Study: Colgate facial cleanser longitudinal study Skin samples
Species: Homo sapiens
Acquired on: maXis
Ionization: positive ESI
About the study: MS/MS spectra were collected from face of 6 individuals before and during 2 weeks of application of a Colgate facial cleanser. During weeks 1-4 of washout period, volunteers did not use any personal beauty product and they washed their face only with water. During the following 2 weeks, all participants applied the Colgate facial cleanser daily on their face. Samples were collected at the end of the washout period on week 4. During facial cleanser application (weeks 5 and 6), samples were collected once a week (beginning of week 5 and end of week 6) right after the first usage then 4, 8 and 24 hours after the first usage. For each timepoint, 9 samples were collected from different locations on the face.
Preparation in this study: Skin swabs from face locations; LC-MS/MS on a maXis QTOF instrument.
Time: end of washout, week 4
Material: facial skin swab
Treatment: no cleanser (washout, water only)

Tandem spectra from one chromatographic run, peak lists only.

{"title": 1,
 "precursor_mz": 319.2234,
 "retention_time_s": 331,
 "peakList": [[319.2218,100.0],[116.0147,9.3],[190.0959,8.2],[191.1829,8.2],[245.2319,8.1],[105.0727,7.6],[301.2126,7.3],[147.1182,6.6],[257.2229,6.5],[253.2587,6.3]]}

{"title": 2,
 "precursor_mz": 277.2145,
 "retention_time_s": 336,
 "peakList": [[277.2131,100.0],[109.1030,78.3],[259.2007,40.8],[257.2084,31.8],[107.0834,27.1],[193.1272,27.1],[110.1095,26.4],[135.1153,23.7],[229.9463,22.4],[221.1096,22.1]]}

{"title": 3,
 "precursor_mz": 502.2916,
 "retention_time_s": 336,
 "peakList": [[149.0585,100.0],[500.2579,26.2],[361.2687,25.3],[107.0889,24.7],[431.2446,23.8],[190.1174,22.6],[195.1030,22.4],[403.2566,21.8],[440.1693,21.5],[293.1131,21.2]]}

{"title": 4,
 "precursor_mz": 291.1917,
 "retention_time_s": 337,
 "peakList": [[291.1939,100.0],[109.1016,14.4],[245.9616,11.1],[184.0782,10.6],[255.1485,10.6],[229.0662,9.8],[275.2238,9.6],[246.9689,7.1],[207.0894,5.2],[273.2634,2.8]]}

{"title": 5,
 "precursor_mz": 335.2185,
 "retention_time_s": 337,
 "peakList": [[335.2140,100.0],[333.2016,29.2],[333.3188,25.4],[333.1726,22.0],[136.1154,20.8],[137.1292,20.8],[299.2546,19.4],[271.1544,19.1],[127.0767,17.9],[173.1173,17.6]]}

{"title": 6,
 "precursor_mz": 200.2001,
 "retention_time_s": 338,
 "peakList": [[200.1981,100.0],[99.0825,15.2],[102.0930,14.9],[109.0647,14.5],[141.9312,10.4],[135.1217,8.8],[145.0848,8.8],[158.9587,7.3],[194.9715,6.5]]}

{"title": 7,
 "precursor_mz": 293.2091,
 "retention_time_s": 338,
 "peakList": [[293.2076,100.0],[291.1938,20.3],[277.2223,11.4],[183.1756,10.3],[275.1956,9.6],[121.1005,8.1],[233.1167,7.2],[189.1224,6.8],[223.1428,6.2],[235.2043,5.3]]}

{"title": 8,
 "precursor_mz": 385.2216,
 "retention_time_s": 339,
 "peakList": [[305.2675,100.0],[385.2184,99.8],[151.0983,22.9],[306.2696,13.2],[133.0885,6.1],[152.1017,5.2],[383.2605,3.1],[307.2683,2.6],[243.2307,2.5],[89.0621,2.2]]}

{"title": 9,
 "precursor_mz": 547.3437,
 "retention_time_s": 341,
 "peakList": [[547.3444,100.0],[184.0731,11.2],[545.3444,7.5],[544.3331,5.6],[104.1049,5.3],[363.2846,3.7],[545.2955,2.4],[199.1646,2.3],[185.0742,2.2],[171.1466,1.8]]}

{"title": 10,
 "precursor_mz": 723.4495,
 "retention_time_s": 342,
 "peakList": [[723.4520,100.0],[720.9841,4.0],[185.1080,3.7],[117.0701,3.4],[721.4515,3.3],[295.1127,2.8],[306.0171,2.5],[483.3019,2.5],[425.2597,2.4],[149.0936,2.3]]}

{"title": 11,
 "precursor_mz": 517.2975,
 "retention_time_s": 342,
 "peakList": [[517.2972,100.0],[184.0702,9.4],[515.3590,8.7],[460.3203,6.4],[515.2655,5.5],[282.2525,5.2],[459.2925,4.8],[233.1087,4.4],[304.2286,4.2],[213.1288,4.0]]}

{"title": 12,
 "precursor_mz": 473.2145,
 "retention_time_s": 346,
 "peakList": [[473.2165,100.0],[193.1245,12.7],[236.1451,6.7],[279.1656,6.4],[249.2319,6.3],[179.1076,5.4],[351.1228,5.4],[428.1807,5.4],[393.3160,5.3],[471.3387,5.0]]}

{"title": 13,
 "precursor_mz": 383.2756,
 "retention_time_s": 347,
 "peakList": [[383.2787,100.0],[381.2279,97.0],[347.2430,47.8],[175.1078,36.5],[138.0630,34.8],[209.0789,31.3],[159.0282,29.6],[305.2606,29.1],[232.0976,28.7],[179.0938,27.0]]}

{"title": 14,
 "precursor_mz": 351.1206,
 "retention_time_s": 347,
 "peakList": [[349.2351,100.0],[187.1501,51.1],[166.1260,47.5],[349.1147,46.0],[294.1971,43.2],[325.0285,41.7],[325.1756,40.3],[305.1773,38.9],[197.1103,34.5],[215.1448,32.4]]}

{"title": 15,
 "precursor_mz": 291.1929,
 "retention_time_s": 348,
 "peakList": [[291.1904,100.0],[275.1988,27.0],[107.0693,14.7],[255.2194,14.7],[223.1323,13.9],[243.1875,13.9],[274.1439,13.1],[141.0882,12.7],[149.0945,12.2],[255.1626,11.8]]}

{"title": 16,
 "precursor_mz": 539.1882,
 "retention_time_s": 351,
 "peakList": [[539.1881,100.0],[459.3291,91.1],[460.3317,20.4],[537.3370,2.5],[201.0208,2.2],[133.0884,2.1],[295.2236,2.0],[430.3313,1.9]]}

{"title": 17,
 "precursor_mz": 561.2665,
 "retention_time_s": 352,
 "peakList": [[561.2646,100.0],[481.3716,6.2],[441.3176,5.0],[481.3077,3.5],[287.2532,2.4],[559.3229,2.3],[482.3862,2.0],[267.1255,1.8],[251.1195,1.7],[221.1409,1.7]]}

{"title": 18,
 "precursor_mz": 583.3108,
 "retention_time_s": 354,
 "peakList": [[503.3554,100.0],[504.3558,18.8],[581.3087,16.8],[315.1972,12.5],[339.1549,10.1],[326.2679,8.7],[210.1111,7.7],[207.1324,7.6],[192.0624,7.5],[567.3815,7.5]]}

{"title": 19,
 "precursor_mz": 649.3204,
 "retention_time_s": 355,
 "peakList": [[649.3173,100.0],[297.2390,17.2],[529.3694,14.5],[570.4275,7.6],[569.4250,6.6],[365.1393,5.3],[530.3762,4.8],[239.0970,4.5],[287.1461,4.2],[133.0858,4.1]]}

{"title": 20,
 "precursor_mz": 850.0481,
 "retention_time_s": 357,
 "peakList": [[808.0051,100.0],[850.0499,32.1],[809.0107,25.8],[675.9798,15.9],[767.5092,7.1],[319.9291,5.5],[543.9625,5.3],[635.9687,5.2],[523.9468,4.4],[288.0061,4.0]]}

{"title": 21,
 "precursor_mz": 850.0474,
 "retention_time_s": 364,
 "peakList": [[807.9992,100.0],[850.0380,31.3],[675.9861,20.3],[809.0090,17.0],[563.9648,11.3],[431.9519,8.8],[543.9590,6.6],[236.9574,4.8],[147.1131,4.6],[471.9535,4.6]]}

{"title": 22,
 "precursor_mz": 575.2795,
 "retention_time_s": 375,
 "peakList": [[455.3596,100.0],[455.2780,86.6],[573.3923,65.4],[331.1994,63.1],[307.1804,62.6],[305.2307,60.9],[133.0932,53.6],[495.3954,52.0],[456.3445,50.8],[133.0658,50.3]]}

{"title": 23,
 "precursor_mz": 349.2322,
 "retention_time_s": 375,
 "peakList": [[349.2298,100.0],[291.1508,10.0],[308.2218,9.1],[161.0521,8.3],[307.2132,6.5],[347.2499,5.7],[309.2409,5.5],[237.2122,5.4],[327.1593,4.7],[111.0756,4.6]]}

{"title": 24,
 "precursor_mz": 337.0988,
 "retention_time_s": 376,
 "peakList": [[335.1313,100.0],[335.0911,33.4],[295.1826,16.8],[335.2108,16.2],[335.1800,14.5],[201.1451,9.2],[296.1247,9.0],[280.1019,8.4],[316.1312,7.9],[295.1551,7.8]]}

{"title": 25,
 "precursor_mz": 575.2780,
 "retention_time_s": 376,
 "peakList": [[495.3830,100.0],[495.3374,82.9],[455.3586,45.6],[177.1080,35.9],[307.2240,34.9],[573.3628,34.9],[153.0865,34.5],[289.0780,32.0],[573.2999,31.0],[337.0941,27.8]]}

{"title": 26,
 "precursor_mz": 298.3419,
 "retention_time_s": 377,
 "peakList": [[279.2173,100.0],[186.2231,33.5],[165.1300,25.2],[245.2296,25.0],[257.2519,23.5],[161.1358,23.2],[109.0903,22.2],[263.2372,21.5],[275.1406,21.1],[257.2276,19.0]]}

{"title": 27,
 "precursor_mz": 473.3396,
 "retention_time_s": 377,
 "peakList": [[227.2041,100.0],[299.1792,64.7],[471.2874,58.7],[100.0457,57.1],[156.0739,57.1],[270.2842,50.0],[471.3148,47.8],[246.2056,46.2],[425.1880,44.6],[219.1865,44.0]]}

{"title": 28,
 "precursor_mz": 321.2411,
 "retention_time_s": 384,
 "peakList": [[319.2180,100.0],[319.2444,67.6],[189.1543,14.6],[261.2361,13.8],[125.1362,12.6],[181.0928,12.3],[319.3186,11.9],[98.9805,10.6],[281.2443,10.4],[147.1158,9.4]]}

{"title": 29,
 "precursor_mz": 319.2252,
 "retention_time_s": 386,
 "peakList": [[319.2273,100.0],[303.2541,8.1],[139.1096,8.0],[317.2062,7.4],[85.0952,7.2],[183.0214,4.7],[107.0687,4.5],[242.2099,4.2],[191.1962,3.4],[207.0032,3.3]]}

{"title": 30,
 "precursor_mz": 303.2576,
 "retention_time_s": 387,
 "peakList": [[211.2038,100.0],[285.2401,36.1],[193.1931,12.8],[95.0803,11.4],[217.2064,10.6],[184.1051,9.3],[109.1032,9.2],[286.2529,8.5],[111.1091,8.4],[81.0735,7.7]]}
